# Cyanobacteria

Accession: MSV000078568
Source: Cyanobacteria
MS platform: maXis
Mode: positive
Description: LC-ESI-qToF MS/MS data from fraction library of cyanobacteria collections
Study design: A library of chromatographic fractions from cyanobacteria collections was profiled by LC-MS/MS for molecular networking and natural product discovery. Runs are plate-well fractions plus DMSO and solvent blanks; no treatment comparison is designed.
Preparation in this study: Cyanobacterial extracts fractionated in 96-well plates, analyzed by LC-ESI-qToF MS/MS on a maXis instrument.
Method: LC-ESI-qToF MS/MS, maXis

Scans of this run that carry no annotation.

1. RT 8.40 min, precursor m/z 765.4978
m/z;RelativeIntensity
98.9850;255
121.0686;245
133.0871;250
159.1209;255
165.0925;418
165.1130;234
169.0244;428
226.0461;234
247.2049;500
273.2148;240
281.0860;240
288.9213;311
301.1081;240
344.1113;326
373.2033;229
381.2190;229
401.3001;250
413.1627;372
430.9245;229
540.8856;270
551.3535;316
627.4189;234
634.8879;240
653.3073;260
653.3663;999
654.3538;285
678.3065;331
763.5107;321

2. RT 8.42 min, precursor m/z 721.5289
m/z;RelativeIntensity
89.0644;320
123.0230;240
124.9985;617
165.0875;433
169.0257;372
203.0960;226
211.1288;240
213.0519;344
231.0642;264
247.2070;287
291.2296;419
307.2685;217
327.9055;254
336.2678;254
371.2644;301
379.2904;226
391.3369;240
430.9245;264
483.1948;589
568.3651;231
586.8011;231
609.3365;999
610.3391;476
637.3171;259
704.3359;292
717.4784;221
719.4818;268
720.0072;259

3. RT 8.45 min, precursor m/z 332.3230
m/z;RelativeIntensity
111.1178;486
122.0949;749
139.0149;652
195.1134;611
224.8867;666
228.2505;680
240.2665;541
245.1136;541
273.1851;555
285.9007;652
330.1109;638
332.3275;999

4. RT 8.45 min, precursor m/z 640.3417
m/z;RelativeIntensity
200.9492;443
281.1293;371
289.0013;291
300.9596;291
365.1243;311
387.2377;298
420.2346;291
428.2064;331
449.2628;397
451.2111;430
462.3008;324
465.2258;629
479.3736;503
493.2480;417
503.2444;344
504.2521;371
516.3859;404
521.2543;437
523.2394;311
523.2823;324
526.8345;324
538.2541;999
540.2748;298
548.2368;371
565.2462;748
566.2570;516
578.2836;304
637.4225;298

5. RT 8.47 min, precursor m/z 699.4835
m/z;RelativeIntensity
159.1183;55
161.0975;53
192.0104;95
197.0751;51
220.9855;63
225.1076;49
226.9557;86
300.8974;61
356.2881;61
369.2884;50
445.2920;176
446.2963;74
463.3206;51
489.3057;67
507.3295;999
507.4115;58
508.3330;275
509.3361;89
569.2806;230
587.2943;741
588.2941;171
589.2990;76
659.2849;937
660.2876;331
661.2919;114
682.7344;47
697.3054;49
697.6443;48

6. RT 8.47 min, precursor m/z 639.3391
m/z;RelativeIntensity
133.1054;194
147.1151;221
216.9191;177
337.0235;625
385.2353;173
393.0874;336
413.0543;248
451.2141;503
465.2158;343
466.2266;187
472.2719;194
475.2397;306
492.2138;224
493.2633;204
494.2613;248
509.2101;231
521.2516;234
522.2556;296
523.2374;180
525.1768;303
538.2559;425
539.2634;370
547.2339;224
565.2422;323
581.2445;330
582.2457;245
621.3026;204
637.3021;999

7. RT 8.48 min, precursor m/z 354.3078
m/z;RelativeIntensity
158.9627;783
176.0747;633
199.1506;650
269.9843;799
289.1467;633
295.2731;633
296.2793;949
297.8536;650
302.1275;749
313.2165;683
313.2940;650
331.3015;699
344.7205;583
352.2280;999

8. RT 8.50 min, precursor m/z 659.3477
m/z;RelativeIntensity
204.0869;248
211.0044;213
245.1883;242
270.1871;260
309.1970;225
326.1780;260
345.2269;248
369.1813;225
371.1570;231
373.0955;219
388.9155;248
393.0865;284
402.2892;290
464.3036;266
478.3415;272
479.2559;272
544.2720;514
545.2666;213
554.2683;260
582.2496;254
585.2546;426
622.5483;248
639.3079;242
655.5918;266
656.3973;550
657.4028;999
657.4799;225
657.6264;248

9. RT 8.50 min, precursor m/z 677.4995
m/z;RelativeIntensity
65.0585;122
124.9978;711
133.0870;144
135.0858;160
147.0783;171
149.0956;242
165.0885;356
169.0242;217
171.0361;168
173.0957;149
209.1161;206
247.2058;521
291.2327;296
301.0976;133
358.1725;128
393.0832;239
439.1638;166
440.1801;228
469.1418;171
525.1797;190
565.3110;999
566.3156;453
567.3107;198
581.2391;266
582.2336;258
637.3020;500
675.4690;152
675.5208;130

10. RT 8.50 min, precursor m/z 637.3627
m/z;RelativeIntensity
163.0126;339
175.9506;272
179.1298;283
299.1326;283
337.0206;805
338.0231;527
393.0837;727
394.0907;660
430.9120;771
438.2588;300
441.3805;289
451.2104;305
469.1221;599
469.2625;272
470.1091;461
493.2570;621
509.2073;399
521.2785;433
525.1730;533
533.7632;283
538.2570;294
581.2435;999
582.2419;399
604.3028;272
606.3934;311
631.1777;289
634.4189;416
635.3933;377

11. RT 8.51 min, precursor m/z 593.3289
m/z;RelativeIntensity
173.0852;156
177.0107;189
183.9425;146
219.0668;156
233.2229;163
235.1323;159
284.1436;146
303.1072;146
313.0158;143
431.2053;149
434.3059;212
456.1387;149
459.2323;149
460.2324;179
460.2877;156
461.2269;186
493.2507;266
505.2214;242
506.2365;186
518.1736;149
524.2296;143
531.2462;146
533.2549;999
534.2557;385
562.3728;315
565.2742;166
591.2540;289
591.3210;159

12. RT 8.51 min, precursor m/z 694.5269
m/z;RelativeIntensity
60.0513;66
125.0005;73
135.0201;75
147.0826;121
169.0268;139
181.2186;70
201.1015;81
247.2093;145
288.9159;111
293.1569;67
301.1045;72
323.0918;67
325.2120;78
420.8915;109
439.1702;72
445.2882;136
489.3205;75
507.3263;999
540.7512;82
566.2947;105
569.2875;112
587.2921;725
606.3836;90
637.2909;108
677.2546;94
677.4372;451
678.4388;330
691.4833;115

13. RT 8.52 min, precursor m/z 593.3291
m/z;RelativeIntensity
194.1195;76
315.6831;73
431.1821;79
432.1898;95
434.2479;105
446.2101;166
447.2174;92
448.2173;108
459.2269;87
460.2259;298
461.2332;270
477.2326;89
489.2225;100
492.2528;89
505.2207;244
533.2540;999
534.1633;71
534.2576;625
535.2626;132
562.3743;124
564.2343;150
565.2401;93
565.2785;152
566.2727;84
590.4332;80
591.2558;194
591.3511;81
591.4203;100

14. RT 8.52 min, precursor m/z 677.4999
m/z;RelativeIntensity
119.0799;128
121.0634;285
124.9994;446
125.0309;123
133.0840;178
133.1215;126
135.0779;121
147.0777;173
165.0881;204
169.0233;261
191.1091;131
213.0501;159
214.0592;131
231.0640;131
243.0740;126
247.2044;482
291.2300;318
292.2350;192
393.0826;126
439.1720;252
440.1825;157
524.7354;131
551.2955;145
565.2476;123
565.3082;999
566.3145;292
567.3111;128
637.3105;180

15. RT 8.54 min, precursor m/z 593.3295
m/z;RelativeIntensity
431.1826;96
433.2441;42
446.2071;56
447.2134;164
448.2184;59
460.2266;279
461.2302;269
462.2279;100
473.2347;91
487.2456;47
488.2525;57
492.2473;43
505.2198;257
506.2249;67
507.2278;41
519.2330;77
520.2466;54
521.2449;41
533.2556;999
534.2585;405
535.2609;81
562.2529;56
564.2332;77
565.2780;66
566.2783;51
567.2792;48
591.2610;73

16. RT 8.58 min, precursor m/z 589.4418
m/z;RelativeIntensity
144.9425;75
266.1820;77
347.2672;83
352.1310;74
431.1971;80
433.2410;79
447.2090;96
459.3191;134
460.2244;227
461.2364;153
461.8174;87
462.2438;112
463.2566;83
473.2282;98
478.7507;88
487.2535;93
492.2545;96
505.2203;153
524.5531;74
533.2541;999
534.2512;294
551.2553;83
564.2330;134
565.2239;126
565.2717;187
578.2375;104
587.4076;75
587.7945;72

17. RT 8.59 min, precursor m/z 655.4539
m/z;RelativeIntensity
125.1354;31
275.1488;39
279.0591;36
338.0178;33
338.2703;37
342.3046;38
385.1844;33
401.2638;102
419.2803;42
445.2973;36
463.3007;999
464.3051;337
465.3066;105
494.3148;33
516.9330;38
518.3455;32
525.2630;100
526.2556;52
531.7971;31
543.2684;950
544.2699;231
545.2742;88
569.1763;31
589.2570;33
610.2706;38
638.5782;34
649.8516;31
653.4290;56

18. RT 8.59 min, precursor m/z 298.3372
m/z;RelativeIntensity
102.0896;152
135.0640;188
174.8595;155
175.8212;188
219.1934;126
228.2296;999
229.2332;202
249.2558;152
257.2358;170
257.2582;173
258.2710;159
283.1731;242

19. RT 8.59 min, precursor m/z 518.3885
m/z;RelativeIntensity
166.0877;520
226.9684;601
227.9559;387
243.9496;377
250.9741;408
263.1711;581
278.7154;469
287.0997;479
313.3044;367
346.3406;408
395.2277;571
413.2754;367
441.2967;489
447.9180;418
451.3866;387
470.1033;428
485.3409;458
507.3497;866
507.8429;948
507.8719;622
508.3408;999
508.8434;500
508.8794;408
515.3937;897
515.8726;642
516.3914;968
516.5258;458
516.8606;397

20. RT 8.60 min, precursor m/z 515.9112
m/z;RelativeIntensity
129.0908;634
133.0847;650
136.1090;698
151.9710;650
180.1059;698
188.0622;825
254.1403;872
255.1527;999
294.9414;857
303.1382;666
311.0121;571
316.9572;603
376.9491;682
381.2770;841
395.1961;983
402.8520;603
434.2643;936
435.3556;714
441.3009;634
444.2907;587
455.7943;730
463.3195;571
485.3259;825
505.2855;730
507.3540;777
507.8482;809
513.4144;825
513.8022;682

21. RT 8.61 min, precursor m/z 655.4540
m/z;RelativeIntensity
129.9900;33
158.9659;32
162.9738;36
199.0983;35
214.1087;40
279.0673;36
295.8821;42
305.0782;31
401.2640;287
401.3278;31
402.2689;111
445.2911;35
446.2958;34
447.1014;32
447.3034;35
459.8778;34
463.3026;953
464.3042;312
465.3096;69
522.3221;34
525.2605;61
543.2683;999
544.2712;426
545.2762;36
546.2866;45
633.3893;31
635.3942;31
653.2871;31

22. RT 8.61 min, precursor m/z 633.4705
m/z;RelativeIntensity
121.0625;375
122.0537;111
124.9995;358
144.0634;98
158.9596;143
163.1498;111
164.0713;104
169.0247;588
209.1153;92
209.1411;92
211.0044;100
212.9862;115
226.9484;291
231.0728;92
247.2042;219
248.2090;104
257.0755;198
275.1654;96
291.2339;162
297.0848;94
335.2503;246
395.1433;690
396.1604;239
430.9319;102
446.6976;94
521.2130;115
521.2872;999
522.2909;462

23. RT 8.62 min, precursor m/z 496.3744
m/z;RelativeIntensity
177.1351;457
188.1032;649
227.9559;468
254.1493;510
276.1632;510
289.9221;457
298.1696;542
323.2376;446
337.9850;425
343.2184;425
344.2699;542
364.9760;500
373.7223;457
388.2643;521
409.8037;425
414.2713;542
437.3219;436
456.3214;510
457.3273;712
462.3649;500
479.3386;521
479.4039;446
485.3408;723
485.8322;478
493.3111;457
493.8555;638
494.5637;999
496.3788;468

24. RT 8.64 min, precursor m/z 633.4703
m/z;RelativeIntensity
119.0473;46
121.0631;129
124.9985;194
134.9963;43
165.0910;69
169.0245;148
209.1169;49
221.1571;48
231.0581;43
247.2078;87
248.2092;48
263.0582;45
291.2248;76
292.2342;57
335.2595;114
395.1466;223
396.1489;48
430.9138;75
473.2845;46
496.8312;45
507.2724;112
521.2181;68
521.2864;999
522.2902;219
523.3015;64
614.5010;46
631.3719;60
631.4571;63

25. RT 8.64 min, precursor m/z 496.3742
m/z;RelativeIntensity
111.1136;347
144.0741;454
158.9612;405
188.1359;520
201.0705;363
210.1207;429
220.1019;380
226.9519;760
232.1391;454
254.1494;339
293.2182;405
293.9888;355
362.9173;355
373.2136;388
373.7226;570
416.0838;405
420.7282;405
429.3354;405
432.3052;363
455.5142;429
469.7239;429
485.3427;512
485.8309;372
486.3325;421
493.2979;355
493.8482;850
494.2584;363
494.5681;999

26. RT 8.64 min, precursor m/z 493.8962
m/z;RelativeIntensity
133.0833;575
151.0354;774
210.1208;699
217.1037;537
239.2328;599
240.1232;599
254.1335;562
264.8687;487
276.1533;612
277.1562;462
327.2103;487
333.1792;487
344.2552;549
345.3008;599
373.2070;524
374.2111;687
407.2376;475
430.2059;562
457.2444;949
457.3192;637
460.7019;512
462.9770;562
483.4647;512
485.3395;999
485.8356;450

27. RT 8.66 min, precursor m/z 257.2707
m/z;RelativeIntensity
96.0960;474
97.0699;375
99.0880;418
103.0749;999
104.0798;248
109.0965;276
111.0747;262
117.0862;496
125.0948;680
131.1068;326
135.1103;319
136.1254;262
139.1106;347
140.1175;375
149.1314;517
163.1512;460
173.1529;885
181.1569;545
184.8586;404
187.1682;269
188.1742;290
191.1702;319
201.1831;645
219.2099;666
237.2333;319
238.2213;276
239.2452;446

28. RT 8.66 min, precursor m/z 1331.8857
m/z;RelativeIntensity
156.0060;46
222.1200;84
415.1913;60
417.2171;57
531.1734;49
587.4376;53
625.2474;58
657.4581;58
674.9521;80
677.3755;999
677.4841;46
678.2234;61
678.3796;521
678.4675;57
679.3820;96
680.3864;46
693.3673;50
706.8572;68
711.2023;57
721.4146;65
722.4094;73
723.3940;101
724.4083;50
920.6510;40
1327.7584;56
1329.8477;48
1329.9492;53
1331.9021;98

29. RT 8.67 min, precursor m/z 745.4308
m/z;RelativeIntensity
151.1699;83
201.1128;54
269.8732;57
315.3085;60
321.1195;55
329.1462;56
377.2584;47
442.3008;47
462.2366;49
489.3185;86
490.3256;70
551.3507;325
552.3565;142
553.3622;71
565.2460;72
613.3102;124
631.3218;140
632.3159;67
633.3484;53
677.3752;999
678.3782;399
679.3860;79
709.3778;51
728.5920;65
742.3692;68
742.9068;53
743.3509;49
743.4470;503

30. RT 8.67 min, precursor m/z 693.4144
m/z;RelativeIntensity
98.9830;226
117.0819;195
124.9967;217
165.0925;195
169.0248;385
216.1021;199
244.1052;248
247.2054;199
273.1917;217
301.2082;226
309.1795;195
338.1387;239
413.1421;226
419.3579;252
439.1717;208
463.4225;190
473.8388;203
497.3105;208
573.4527;287
587.2832;230
652.2689;199
655.5002;270
677.4424;999
678.4332;522
680.4572;243
690.3785;570
691.3043;226
691.3430;221

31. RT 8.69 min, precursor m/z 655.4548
m/z;RelativeIntensity
401.2638;117
402.2690;47
445.2924;50
463.3033;999
464.3061;234
465.3064;42
525.2576;57
543.2690;747
544.2720;242
545.2767;36

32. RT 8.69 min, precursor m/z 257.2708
m/z;RelativeIntensity
99.0801;439
101.0564;426
103.0745;308
107.0891;230
110.1090;269
111.0786;235
111.1178;343
115.0772;226
121.1018;391
125.0951;256
131.1088;400
131.1292;222
149.1304;243
151.1479;265
153.1255;321
159.1383;365
163.1539;274
165.1666;256
167.1487;243
173.1245;226
173.1487;395
181.1588;343
187.1681;999
195.1745;287
201.1836;469
215.2023;334
219.2142;586
255.1656;226

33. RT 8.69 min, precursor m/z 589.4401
m/z;RelativeIntensity
95.0862;79
121.0621;125
125.0030;139
145.1055;74
147.0778;85
165.0874;210
169.0237;197
170.9767;116
247.2053;287
248.2094;108
257.0764;74
282.1112;75
291.2258;105
295.1989;145
303.0934;84
313.2066;162
331.2102;274
351.1186;606
352.1211;81
375.2505;139
422.2031;74
460.2152;85
477.2602;999
478.2610;332
533.2598;77
551.4360;160
587.3068;145
587.7897;92

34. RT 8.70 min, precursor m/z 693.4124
m/z;RelativeIntensity
98.9850;113
124.9974;106
165.0855;118
169.0284;237
172.1153;116
186.9532;108
239.2390;111
247.2012;299
249.1145;106
257.0732;108
286.9953;126
288.9201;152
291.2295;180
307.1220;136
313.0546;108
388.1468;113
391.2266;118
396.9151;118
565.3109;152
581.2302;136
582.2279;129
607.2759;118
625.4067;113
677.4388;999
678.4334;324
679.4399;167
689.5579;126
691.3739;167

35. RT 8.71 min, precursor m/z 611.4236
m/z;RelativeIntensity
146.9803;54
254.0119;36
313.1990;37
357.2465;60
401.2636;85
419.2758;992
419.3417;32
420.2798;451
435.2223;37
436.2242;37
463.2091;55
464.2088;51
477.2260;84
478.2384;54
479.2419;47
481.2286;66
499.2416;999
500.2479;358
501.2510;61
521.2510;31
535.2314;38
537.2339;34
550.2563;258
551.2607;94
552.2567;32
559.2410;38
595.4471;31
609.2684;513

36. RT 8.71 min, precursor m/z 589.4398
m/z;RelativeIntensity
121.0633;229
122.0648;61
124.9992;78
147.0830;61
165.0870;205
166.1015;65
169.0270;140
170.9737;61
175.1123;65
209.1143;72
213.0569;107
232.1878;64
247.2061;115
291.2369;61
313.2015;89
331.2099;73
351.1219;770
352.1288;200
369.2006;84
375.2399;89
430.7180;66
463.2460;85
477.1911;120
477.2605;999
478.1878;62
478.2647;276
479.2682;95
551.4407;135

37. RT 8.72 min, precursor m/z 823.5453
m/z;RelativeIntensity
124.9997;323
142.9513;323
147.1164;397
189.0405;323
301.2151;558
303.9636;301
313.2765;500
329.1788;404
387.1046;323
389.2296;309
412.9925;338
421.2592;323
492.2290;353
493.2848;331
523.3826;309
531.4074;485
549.3041;397
633.3505;999
634.3683;581
677.3689;874
689.9813;309
695.4073;367
804.5924;316
809.1768;397
809.5447;331
819.5004;588
820.4579;353
821.5029;757

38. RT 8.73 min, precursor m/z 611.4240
m/z;RelativeIntensity
222.0219;33
357.2357;85
401.2639;66
419.2762;999
420.2793;299
477.2328;54
478.2242;33
482.2448;43
499.2427;840
500.2464;322
501.2481;55
551.2573;42
609.2743;85
609.4800;34

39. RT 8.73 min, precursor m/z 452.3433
m/z;RelativeIntensity
166.0861;756
180.1007;742
206.1161;540
232.1303;770
265.1086;513
276.1667;986
285.2182;554
316.1679;500
329.6918;662
341.2013;729
348.2508;486
353.3645;621
371.1955;554
373.0304;486
373.2572;500
373.6764;500
381.2891;554
383.3435;540
386.1891;540
399.7072;999
405.2284;513
410.0095;500
411.2313;648
414.2635;486
437.2556;526
441.3128;634
441.8240;702
450.2756;513

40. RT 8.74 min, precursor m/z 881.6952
m/z;RelativeIntensity
178.9808;215
251.2361;221
263.1164;267
300.9839;261
322.9695;320
368.1270;337
403.1840;308
428.1613;227
493.2496;227
548.3533;273
623.3383;267
627.3320;999
628.3299;337
628.4014;354
633.3443;564
634.3417;424
635.3643;227
643.3903;256
677.3746;296
678.3752;366
678.4518;250
717.3826;232
750.9236;285
790.0785;227
843.9717;261
863.4146;273
878.5667;331
879.5638;227

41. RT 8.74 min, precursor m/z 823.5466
m/z;RelativeIntensity
281.0861;233
297.2702;244
307.8584;210
315.1885;244
342.9016;227
391.1953;335
414.1946;238
459.3087;295
481.8037;210
483.2243;233
526.1909;210
533.2671;216
549.2484;250
567.7487;323
578.4627;312
633.3491;999
634.3531;221
649.3045;221
677.3738;732
678.3775;238
735.3276;255
753.0900;323
777.4711;233
785.4762;221
804.4572;267
819.4908;227
821.5074;267
821.5480;227

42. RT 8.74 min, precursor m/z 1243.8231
m/z;RelativeIntensity
317.1878;37
563.1398;36
565.2432;37
565.3331;33
589.3252;96
626.5172;30
633.3511;999
633.7153;37
634.3531;136
635.3547;81
636.3412;34
650.3140;31
655.3937;55
656.3953;58
677.3802;46
765.4054;37
991.4522;32
1021.5278;39
1204.6682;32
1229.5149;35
1240.8589;46

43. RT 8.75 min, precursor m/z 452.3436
m/z;RelativeIntensity
102.0655;602
133.0860;561
177.1076;561
183.0395;547
210.1093;876
230.0399;670
231.0854;520
233.1561;520
242.1844;575
254.1875;630
257.2488;630
288.1191;520
329.1834;999
371.1801;575
384.2479;972
397.6965;602
406.3427;561
413.2312;534
413.2635;630
413.3404;670
419.2357;561
431.1972;547
435.3892;643
437.2287;890
441.3033;835
442.8200;794
449.2827;616
449.8282;602

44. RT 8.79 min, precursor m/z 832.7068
m/z;RelativeIntensity
189.0733;587
218.1312;599
251.0530;549
275.1621;587
282.2799;574
288.9268;699
302.0722;475
311.2755;524
355.1922;549
372.1697;549
396.3522;462
455.2721;462
509.1489;524
563.0261;462
577.2166;537
580.1148;462
612.1847;462
633.3558;999
639.4056;512
654.3594;524
672.6253;724
673.6292;500
695.3156;587
696.8352;549
737.6115;562
761.5505;549
786.3237;487
829.4312;462

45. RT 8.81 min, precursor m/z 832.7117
m/z;RelativeIntensity
117.0883;646
173.0982;602
226.9474;691
270.9693;588
288.9166;720
290.1389;602
335.1264;823
340.2679;617
423.1152;602
459.2805;617
481.3054;617
507.2825;705
519.0299;705
533.2712;573
535.2720;617
554.0151;588
594.2139;573
628.8647;779
633.3462;999
636.6035;588
641.4276;691
652.5786;646
672.6324;911
677.4459;588
701.3354;632
795.4117;691
816.4267;602
830.5603;661

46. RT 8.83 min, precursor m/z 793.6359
m/z;RelativeIntensity
171.1167;524
226.9414;425
239.2265;366
270.9759;445
285.2414;465
330.2083;445
333.2492;524
348.9675;376
463.2252;465
465.2393;376
469.3054;514
511.2973;366
511.7878;534
534.7933;396
573.1521;396
579.2137;505
601.2050;445
611.0672;465
629.4986;366
652.4145;465
657.1107;376
677.3630;465
714.5012;415
723.3799;406
735.6235;396
746.3708;435
789.4848;386
791.4598;999

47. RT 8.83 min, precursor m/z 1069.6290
m/z;RelativeIntensity
158.9652;30
447.9109;37
533.2531;358
534.2552;197
535.2678;999
536.2704;498
537.2742;139
537.3458;34
579.2296;35
633.3563;32

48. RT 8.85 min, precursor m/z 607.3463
m/z;RelativeIntensity
166.0963;100
247.1992;138
419.2758;579
420.2708;207
431.1776;126
435.2521;115
446.2283;103
447.2183;154
448.2196;210
450.2292;121
460.2309;115
463.2142;130
477.2500;192
481.2307;111
489.2561;174
499.2422;987
519.2339;152
521.2087;136
533.2534;991
534.2542;576
535.2679;999
536.2667;343
550.2561;702
551.2610;246
578.2415;177
589.3867;159
590.3939;131
605.4130;133

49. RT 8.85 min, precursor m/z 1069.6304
m/z;RelativeIntensity
349.0198;36
396.9151;31
433.0297;34
498.9049;31
507.2784;42
532.6880;35
533.2549;181
534.2585;106
534.9341;30
535.2693;999
536.2713;302
537.2763;75
538.2738;48
612.2390;31
650.8163;36
728.4042;32
788.3564;32
966.8621;39

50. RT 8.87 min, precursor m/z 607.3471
m/z;RelativeIntensity
419.2743;250
434.2448;66
435.2158;54
435.2461;57
436.2207;60
447.2159;54
449.2252;55
459.2188;54
460.2225;216
461.2297;160
462.2368;78
473.2301;98
477.2248;101
478.2362;109
499.2407;155
505.2227;87
506.2249;124
519.2383;102
521.2154;82
533.2548;999
534.2555;426
535.2683;614
536.2684;266
537.2773;76
550.2549;399
551.2595;183
561.2505;60
578.2498;63

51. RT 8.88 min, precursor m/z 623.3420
m/z;RelativeIntensity
124.0094;75
169.0536;89
237.0679;59
279.1510;72
316.1608;64
332.9481;60
435.2260;100
452.2245;60
463.2130;132
464.2166;101
477.2302;241
478.2279;103
479.2424;113
491.2407;84
494.2635;69
503.2445;92
505.2502;76
533.2520;204
534.2545;116
536.2427;136
537.2427;124
550.2549;999
551.2559;264
552.2651;129
588.8566;60
616.2637;63
619.4443;61
621.4172;133
